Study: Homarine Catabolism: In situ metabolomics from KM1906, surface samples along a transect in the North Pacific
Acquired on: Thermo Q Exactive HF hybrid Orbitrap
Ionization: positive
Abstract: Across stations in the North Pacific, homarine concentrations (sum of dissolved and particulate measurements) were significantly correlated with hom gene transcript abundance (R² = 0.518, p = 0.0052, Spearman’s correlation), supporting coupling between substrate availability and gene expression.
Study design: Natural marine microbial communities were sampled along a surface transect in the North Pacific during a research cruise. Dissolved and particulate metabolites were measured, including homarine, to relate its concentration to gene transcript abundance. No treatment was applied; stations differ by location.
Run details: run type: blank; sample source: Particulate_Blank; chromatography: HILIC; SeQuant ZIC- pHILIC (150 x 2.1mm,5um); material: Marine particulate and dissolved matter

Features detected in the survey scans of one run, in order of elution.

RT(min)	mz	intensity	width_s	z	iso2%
1.85	139.112	3.6e4	36	-	-
1.85	279.890	3.5e4	8	-	-
1.85	332.171	3.5e4	11	-	-
1.85	360.238	3.4e4	34	-	-
1.85	358.885	3.2e4	6	-	-
1.85	181.159	2.9e4	7	-	-
1.85	73.085	2.9e4	103	-	-
1.85	67.055	2.6e4	7	-	-
1.86	180.175	7.4e4	7	-	-
1.86	210.170	6.0e4	7	-	-
1.86	208.170	5.8e4	24	-	-
1.86	262.144	5.7e4	35	-	-
1.86	209.117	4.0e4	29	-	-
1.86	421.186	3.8e4	14	-	-
1.86	117.091	3.8e4	9	-	-
1.86	402.249	3.6e4	20	-	-
1.86	350.238	3.4e4	7	-	-
1.86	302.244	3.3e4	11	-	-
1.86	243.207	3.3e4	199	-	-
1.86	151.076	3.1e4	15	-	-
1.86	346.186	2.9e4	17	-	-
1.86	223.133	2.8e4	20	-	-
1.86	437.346	2.8e4	16	-	-
1.86	182.154	2.7e4	7	-	-
1.86	285.170	2.5e4	9	-	-
1.86	317.110	2.5e4	5	-	-
1.88	155.107	1.3e5	17	-	-
1.88	371.228	7.9e4	9	-	-
1.88	162.091	6.8e4	22	-	-
1.88	260.186	6.7e4	12	-	-
1.88	290.196	6.2e4	21	-	-
1.88	304.212	5.4e4	16	-	-
1.88	272.186	5.3e4	18	-	-
1.88	330.191	4.3e4	21	-	-
1.88	312.129	4.0e4	6	-	-
1.88	195.138	3.8e4	34	-	-
1.88	134.090	3.5e4	9	-	-
1.88	163.148	3.5e4	12	-	-
1.88	103.051	3.1e4	15	-	-
1.88	179.107	2.9e4	24	-	-
1.88	288.113	2.7e4	12	-	-
1.88	124.112	2.5e4	23	-	-
1.89	141.091	5.9e4	37	-	-
1.89	206.094	3.4e4	11	-	-
1.91	304.176	5.7e4	24	-	-
1.91	362.218	5.1e4	23	-	-
1.91	111.081	4.7e4	51	-	-
1.91	300.181	4.0e4	46	-	-
1.91	302.160	3.1e4	9	-	-
1.92	267.159	6.0e4	21	-	-
1.92	348.238	5.4e4	16	-	-
1.92	203.176	4.4e4	18	-	-
1.92	271.154	4.0e4	13	-	-
1.92	276.144	3.5e4	11	-	-
1.94	334.223	4.9e4	18	-	-
1.94	328.233	4.1e4	9	-	-
1.94	82.538	3.6e4	23	-	-
1.94	213.113	3.4e4	26	-	-
1.94	418.244	3.1e4	19	-	-
1.94	86.097	2.8e4	14	-	-
1.94	104.037	2.6e4	7	-	-
1.96	188.084	8.4e4	24	-	-
1.96	263.169	2.5e4	13	-	-
1.97	176.128	7.4e4	8	-	-
1.97	185.173	4.3e4	24	-	-
1.97	306.191	3.3e4	5	-	-
1.97	218.175	2.7e4	7	-	-
1.97	240.159	2.7e4	17	-	-
1.97	166.086	2.7e4	16	-	-
1.97	221.186	2.5e4	7	-	-
1.99	243.099	5.9e4	7	-	-
1.99	193.128	5.2e4	9	-	-
1.99	190.081	3.8e4	18	-	-
1.99	262.238	3.2e4	11	-	-
1.99	159.121	2.5e4	15	-	-
2.00	275.233	1.2e5	8	-	-
2.00	192.160	9.5e4	9	-	-
2.00	148.106	4.4e4	26	-	-
2.00	179.128	4.3e4	7	-	-
2.02	151.092	1.1e5	11	-	-
2.02	143.107	9.2e4	15	-	-
2.02	185.117	7.3e4	16	-	-
2.02	128.107	5.3e4	31	-	-
2.02	149.096	4.3e4	21	-	-
2.02	122.060	2.9e4	45	-	-
2.02	166.159	2.9e4	5	-	-
2.04	85.065	3.6e4	11	-	-
2.05	248.186	7.3e4	11	-	-
2.05	194.998	6.8e4	391	-	-
2.05	125.060	2.5e4	11	-	-
2.07	180.102	1.2e5	11	-	-
2.07	284.207	6.1e4	9	-	-
2.07	223.154	4.9e4	17	-	-
2.07	288.181	4.8e4	22	-	-
2.07	138.092	4.8e4	34	-	-
2.07	290.160	4.3e4	35	-	-
2.07	228.160	3.1e4	26	-	-
2.07	167.070	3.0e4	9	-	-
2.08	344.208	8.5e4	16	-	-
2.08	246.207	7.4e4	10	-	-
2.08	374.239	2.6e4	7	-	-
2.10	261.154	7.6e4	20	-	-
2.10	117.103	3.4e4	20	-	-
2.10	173.129	3.2e4	11	-	-
2.10	299.149	3.1e4	9	-	-
2.10	280.155	3.0e4	19	-	-
2.10	72.045	2.7e4	8	-	-
2.10	248.149	2.7e4	9	-	-
2.10	154.123	2.7e4	79	-	-
2.10	214.180	2.6e4	32	-	-
2.11	117.091	6.6e4	8	-	-
2.11	361.206	4.2e4	34	-	-
2.11	453.344	3.9e4	12	-	-
2.13	152.128	1.2e5	8	-	-
2.13	446.260	3.7e4	7	-	-
2.13	276.145	2.8e4	10	-	-
2.14	396.917	3.5e4	86	-	-
2.16	205.191	1.2e5	8	-	-
2.16	177.112	4.9e4	8	-	-
2.17	125.096	8.5e4	10	-	-
2.17	240.181	8.0e4	8	-	-
2.17	345.212	7.3e4	23	-	-
2.17	286.165	6.7e4	13	-	-
2.17	107.086	6.0e4	45	-	-
2.17	133.086	5.7e4	10	-	-
2.19	194.101	6.7e4	9	-	-
2.19	250.165	5.0e4	13	-	-
2.19	411.990	3.1e4	17	-	-
2.19	115.964	2.9e4	17	-	-
2.21	261.217	1.4e5	6	-	-
2.21	209.123	5.2e4	10	-	-
2.21	152.144	4.9e4	6	-	-
2.21	148.112	3.4e4	7	-	-
2.21	225.124	3.4e4	22	-	-
2.21	249.181	3.3e4	6	-	-
2.21	181.127	3.2e4	7	-	-
2.21	236.074	3.2e4	36	-	-
2.21	153.128	3.2e4	4	-	-
2.21	185.165	2.5e4	43	-	-
2.22	170.154	6.1e4	8	-	-
2.22	172.097	5.2e4	17	-	-
2.22	179.128	4.8e4	6	-	-
2.22	208.097	3.3e4	8	-	-
2.22	155.118	3.2e4	37	-	-
2.22	135.117	3.1e4	10	-	-
2.22	169.123	3.0e4	6	-	-
2.22	369.429	2.9e4	6	-	-
2.22	493.328	2.8e4	17	-	-
2.22	84.056	2.6e4	4	-	-
2.24	402.234	7.8e4	7	-	-
2.24	166.102	5.4e4	12	-	-
2.24	264.160	5.4e4	26	-	-
2.24	124.076	5.3e4	12	-	-
2.24	181.026	4.7e4	6	-	-
2.24	184.105	4.7e4	13	-	-
2.24	129.070	4.0e4	27	-	-
2.24	274.165	3.8e4	35	-	-
2.24	227.335	2.9e4	46	-	-
2.24	92.058	2.8e4	9	-	-
2.24	106.066	2.6e4	8	-	-
2.25	379.217	7.3e4	13	-	-
2.25	262.165	6.8e4	30	-	-
2.25	322.165	6.4e4	6	-	-
2.25	234.170	5.6e4	8	-	-
2.25	117.070	5.5e4	29	-	-
2.25	247.174	4.8e4	7	-	-
2.25	285.120	4.0e4	8	-	-
2.25	181.086	3.7e4	34	-	-
2.25	325.081	3.2e4	5	-	-
2.25	136.076	3.1e4	34	-	-
2.25	161.079	3.0e4	7	-	-
2.25	663.455	2.7e4	13	-	-
2.27	144.081	2.6e4	15	-	-
2.28	368.426	1.1e5	25	-	-
2.28	204.123	1.1e5	5	-	-
2.28	249.095	9.3e4	6	-	-
2.28	261.121	6.8e4	6	-	-
2.28	269.160	5.3e4	5	-	-
2.28	315.158	5.2e4	4	-	-
2.28	258.170	4.0e4	25	-	-
2.28	362.254	4.0e4	7	-	-
2.28	312.229	3.5e4	6	-	-
2.28	359.190	3.4e4	6	-	-
2.28	316.285	3.3e4	11	-	-
2.28	101.060	3.3e4	31	-	-
2.28	193.134	3.2e4	69	-	-
2.28	211.108	3.1e4	32	-	-
2.28	330.192	3.0e4	11	-	-
2.28	302.114	2.8e4	10	-	-
2.28	269.138	2.7e4	13	-	-
2.30	123.081	1.2e5	17	-	-
2.30	169.086	1.1e5	5	-	-
2.30	105.070	9.4e4	16	-	-
2.30	245.139	9.4e4	4	-	-
2.30	187.097	9.1e4	5	-	-
2.30	227.128	8.5e4	5	-	-
2.30	201.112	8.2e4	9	-	-
2.30	280.175	8.0e4	4	-	-
2.30	308.207	7.6e4	4	-	-
2.30	135.081	6.7e4	33	-	-
